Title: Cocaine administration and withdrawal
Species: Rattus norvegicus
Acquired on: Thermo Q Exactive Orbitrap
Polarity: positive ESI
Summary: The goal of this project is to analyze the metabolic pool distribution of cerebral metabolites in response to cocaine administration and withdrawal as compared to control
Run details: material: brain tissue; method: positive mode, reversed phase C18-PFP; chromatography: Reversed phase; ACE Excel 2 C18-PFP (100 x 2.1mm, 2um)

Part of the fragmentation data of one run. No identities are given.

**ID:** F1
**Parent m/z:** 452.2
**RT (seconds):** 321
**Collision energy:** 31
# mass/charge,Relative intensity
434.1,100
289.9,22
433.4,21
288.9,16
144.9,11
216.6,6
217.6,6
362.1,5
146.0,5
361.3,3
435.1,2

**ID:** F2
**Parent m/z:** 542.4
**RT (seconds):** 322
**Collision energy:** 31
# mass/charge,Relative intensity
524.3,100
184.1,30
469.4,3
525.4,2
510.2,2

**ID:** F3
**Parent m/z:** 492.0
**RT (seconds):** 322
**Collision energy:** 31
# mass/charge,Relative intensity
474.5,100
381.2,96
473.3,53
433.1,43
482.0,38
461.2,36
335.2,35
436.6,34
483.2,34
458.9,34
475.5,32
421.2,31
432.4,29
355.2,29
275.2,29
430.1,29
434.6,27
385.5,24
455.5,22
477.2,21
449.4,21
472.4,21
276.0,21
221.1,20
347.1,18
305.2,18
419.3,18
354.2,18
383.2,17
427.0,17
273.2,17
431.4,17
443.9,16
468.3,16
243.3,15
339.2,15

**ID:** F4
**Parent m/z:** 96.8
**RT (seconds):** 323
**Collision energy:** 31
# mass/charge,Relative intensity
69.1,100
55.3,65
68.2,21
79.4,20
67.4,9

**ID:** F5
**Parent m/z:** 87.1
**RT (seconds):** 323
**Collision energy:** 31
# mass/charge,Relative intensity
55.1,100
69.1,71
57.2,10
87.2,2
59.3,2

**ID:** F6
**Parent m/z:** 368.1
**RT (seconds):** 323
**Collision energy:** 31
# mass/charge,Relative intensity
349.1,100
335.2,82
350.3,61
351.3,45
336.1,27
241.2,24
321.2,22
294.9,20
307.2,18
275.3,17
313.1,16
338.8,16
331.4,16
323.2,15
293.2,15
312.2,12
259.1,11
337.2,11
201.2,10
359.5,10
308.3,10
163.1,10
309.3,9
257.4,9
283.1,9
161.2,9
227.1,8
265.4,8
303.5,8
175.2,8
297.2,8
333.4,8
358.0,8
325.3,8
177.3,7
255.3,7

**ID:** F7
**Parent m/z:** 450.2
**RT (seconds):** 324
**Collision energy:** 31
# mass/charge,Relative intensity
432.9,100
288.9,35
144.9,18
216.8,11
360.8,7
216.0,3
215.4,1

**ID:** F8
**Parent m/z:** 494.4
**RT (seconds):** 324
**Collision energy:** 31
# mass/charge,Relative intensity
476.3,100
184.1,36
477.4,1
482.4,1

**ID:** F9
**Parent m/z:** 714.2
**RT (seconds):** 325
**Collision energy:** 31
# mass/charge,Relative intensity
528.8,100
584.9,49
473.1,39
584.2,7

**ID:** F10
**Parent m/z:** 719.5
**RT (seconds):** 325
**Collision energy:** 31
# mass/charge,Relative intensity
441.3,100
370.2,25
442.3,20
701.2,14
663.5,6
702.3,5
371.3,4
676.4,2
500.4,2
664.5,2
344.3,1
662.2,1

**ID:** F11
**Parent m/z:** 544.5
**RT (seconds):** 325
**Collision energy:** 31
# mass/charge,Relative intensity
526.3,100
184.1,32
527.3,5
484.4,3

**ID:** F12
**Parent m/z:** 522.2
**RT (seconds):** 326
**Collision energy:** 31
# mass/charge,Relative intensity
505.1,100
288.9,54
216.6,15
360.9,14
433.1,12
504.3,10
503.4,7
432.2,4
359.6,2
184.2,2
215.4,2
145.1,1

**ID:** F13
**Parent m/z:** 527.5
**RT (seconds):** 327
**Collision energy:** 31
# mass/charge,Relative intensity
509.1,100
473.4,65
471.3,50
481.1,47
327.3,29
510.2,21
491.2,15
483.0,14
464.5,13
482.3,12
274.2,12
503.7,11
290.2,11
222.3,11
292.2,10
455.4,10
184.2,10
504.5,10
362.2,9
465.3,9
502.4,8
439.0,8
472.1,7
265.4,7
527.3,7
291.0,6
295.5,5
328.0,5
494.2,4
492.2,4
453.0,3
518.5,3
337.1,3
477.2,2
145.9,2

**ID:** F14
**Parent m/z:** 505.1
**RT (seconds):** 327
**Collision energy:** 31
# mass/charge,Relative intensity
486.5,100
473.5,51
469.4,51
293.4,32
475.2,30
458.5,30
478.1,26
488.4,23
407.1,21
349.5,21
472.1,19
491.3,17
353.0,17
324.0,15
363.3,15
449.3,14
487.4,14
296.3,14
328.8,14
273.2,14
461.7,14
494.7,13
417.3,13
441.5,12
350.6,12
375.4,12
448.5,11
294.5,11
499.0,10
479.4,10
245.0,10
471.1,10
457.0,9
310.2,9
338.5,9
475.9,9

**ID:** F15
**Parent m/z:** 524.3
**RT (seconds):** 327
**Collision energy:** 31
# mass/charge,Relative intensity
506.1,100
290.0,24
505.4,24
289.1,18
361.9,9
434.0,9
216.8,9
507.1,7
217.8,5
361.0,4
288.3,3
433.1,3
360.3,2
215.8,2
291.0,1

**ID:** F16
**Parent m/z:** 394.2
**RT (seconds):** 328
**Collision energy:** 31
# mass/charge,Relative intensity
377.3,100
285.3,71
267.3,51
376.7,23
197.1,10
361.4,8
375.2,8
289.1,8
359.3,7
323.1,6
295.3,6
187.3,6
257.5,6
349.3,6
281.1,5
163.3,5
175.4,5
134.2,4
363.3,4
189.2,4
248.9,4
271.8,4
191.1,4
362.1,4
282.0,4
310.2,4
131.0,4
339.1,3
335.2,3
347.0,3
201.3,3
225.2,3
229.1,3
305.3,3
308.3,3
215.3,3

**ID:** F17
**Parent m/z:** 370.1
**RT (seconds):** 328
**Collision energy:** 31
# mass/charge,Relative intensity
353.3,100
261.2,43
335.4,23
243.2,17
352.7,12
147.2,6
135.1,6
161.1,6
233.2,6
337.2,6
259.2,6
285.3,5
273.2,5
257.3,4
201.2,4
189.2,4
217.2,3
215.1,3
219.2,3
281.2,3
148.9,3
311.2,3
351.3,3
297.4,3
163.4,3
282.3,2
173.2,2
341.3,2
203.2,2
310.5,2
338.7,2
162.3,2
187.5,2
309.2,2
177.0,2
237.4,2

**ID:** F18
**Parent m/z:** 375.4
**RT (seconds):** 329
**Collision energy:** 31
# mass/charge,Relative intensity
357.3,100
344.2,84
315.0,70
329.2,63
265.1,61
354.4,58
358.4,45
343.4,43
286.8,41
299.2,36
319.1,35
235.4,35
231.2,32
283.1,30
300.1,29
361.5,28
331.5,27
203.2,25
272.2,25
330.8,23
333.2,22
307.2,19
282.4,18
276.4,17
338.2,15
186.0,14
211.2,13
213.3,13
193.2,12
171.2,12
280.1,12
208.1,12
305.3,12
218.9,11
137.0,10
249.8,9

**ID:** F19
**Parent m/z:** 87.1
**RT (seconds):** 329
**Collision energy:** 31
# mass/charge,Relative intensity
55.2,100
69.1,61
57.2,10
87.2,2

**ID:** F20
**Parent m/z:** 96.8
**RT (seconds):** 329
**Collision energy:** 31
# mass/charge,Relative intensity
69.3,100
79.1,94
55.1,14

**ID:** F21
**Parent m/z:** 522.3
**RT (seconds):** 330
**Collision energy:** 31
# mass/charge,Relative intensity
184.1,100
504.5,82
505.1,79
289.0,48
360.8,14
216.6,14
432.9,9
288.2,6
503.7,4
431.8,2
145.0,1
307.3,1

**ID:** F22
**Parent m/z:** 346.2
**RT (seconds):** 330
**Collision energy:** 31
# mass/charge,Relative intensity
329.1,100
311.3,22

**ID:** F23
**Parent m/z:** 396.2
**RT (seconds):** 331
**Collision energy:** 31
# mass/charge,Relative intensity
363.2,100
377.1,72
153.1,72
277.3,70
379.4,50
364.2,48
378.2,42
351.4,28
264.7,26
365.2,21
347.2,21
269.2,20
335.5,19
295.1,16
333.2,16
350.7,16
367.0,15
199.1,14
197.1,13
320.9,13
255.1,12
261.2,12
183.1,11
211.2,11
366.1,10
337.0,10
309.7,10
297.4,9
287.4,9
251.3,8
323.3,8
163.2,8
380.3,8
259.1,7
322.6,7
257.1,7

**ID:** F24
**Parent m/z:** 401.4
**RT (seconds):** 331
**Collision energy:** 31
# mass/charge,Relative intensity
368.3,100
383.1,97
369.5,56
372.6,54
365.2,53
384.1,53
392.7,42
382.2,37
239.2,30
203.3,28
274.6,23
393.3,21
340.0,20
175.6,20
281.3,20
292.3,19
311.5,18
197.3,17
307.2,17
291.3,17
341.0,16
327.2,16
163.0,16
373.4,16
332.6,15
300.5,15
272.1,14
351.2,14
308.0,13
324.0,13
288.3,13
187.3,10
204.1,10
182.0,10
293.5,10
319.4,9

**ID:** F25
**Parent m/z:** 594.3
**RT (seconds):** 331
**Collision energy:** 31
# mass/charge,Relative intensity
577.0,100
289.0,59
433.0,20
361.0,19
505.0,15
216.9,10
288.3,8
360.1,5
215.9,3
432.0,3
503.9,2
431.1,1
358.6,1

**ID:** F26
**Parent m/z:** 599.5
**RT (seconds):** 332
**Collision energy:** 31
# mass/charge,Relative intensity
581.2,100
599.7,98
580.6,40
436.8,31
567.2,22
408.6,21
456.6,19
589.5,18
582.6,17
466.5,17
322.3,17
276.2,17
463.4,16
347.4,15
565.0,15
409.9,13
527.3,13
440.0,13
290.3,12
563.9,12
220.9,12
385.4,11
295.7,11
584.6,11
411.1,10
362.5,10
344.5,9
509.0,9
364.6,9
566.0,9
485.3,8
388.8,8
450.4,8
283.0,7
553.2,7
517.3,7

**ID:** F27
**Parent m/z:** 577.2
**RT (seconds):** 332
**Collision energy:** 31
# mass/charge,Relative intensity
544.3,100
558.4,85
265.2,75
559.6,67
545.3,58
520.5,53
517.1,51
502.3,44
448.6,41
549.3,41
560.4,38
521.4,38
424.2,33
528.9,32
253.0,30
495.7,29
530.6,27
498.3,27
367.0,25
530.0,25
541.3,24
567.9,23
290.1,23
516.0,22
337.4,21
509.8,20
405.1,20
437.1,19
325.3,18
503.4,18
295.5,18
571.3,18
507.5,17
461.3,17
239.1,17
294.3,17

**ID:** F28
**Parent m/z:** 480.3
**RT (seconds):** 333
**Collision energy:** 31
# mass/charge,Relative intensity
462.1,100
339.3,85
419.1,7
308.4,3
265.3,1

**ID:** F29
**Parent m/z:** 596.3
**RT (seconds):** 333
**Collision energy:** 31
# mass/charge,Relative intensity
578.1,100
577.1,34
288.9,34
289.9,27
433.9,13
506.0,11
361.9,11
432.9,10
361.0,8
216.6,7
505.1,6
217.7,5
288.2,4
360.4,4
579.1,3
504.0,2
215.9,1
431.4,1

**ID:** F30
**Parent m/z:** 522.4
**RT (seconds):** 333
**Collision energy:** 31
# mass/charge,Relative intensity
504.4,100
184.0,30
505.3,9
289.0,4
360.9,1
432.8,1
216.7,1
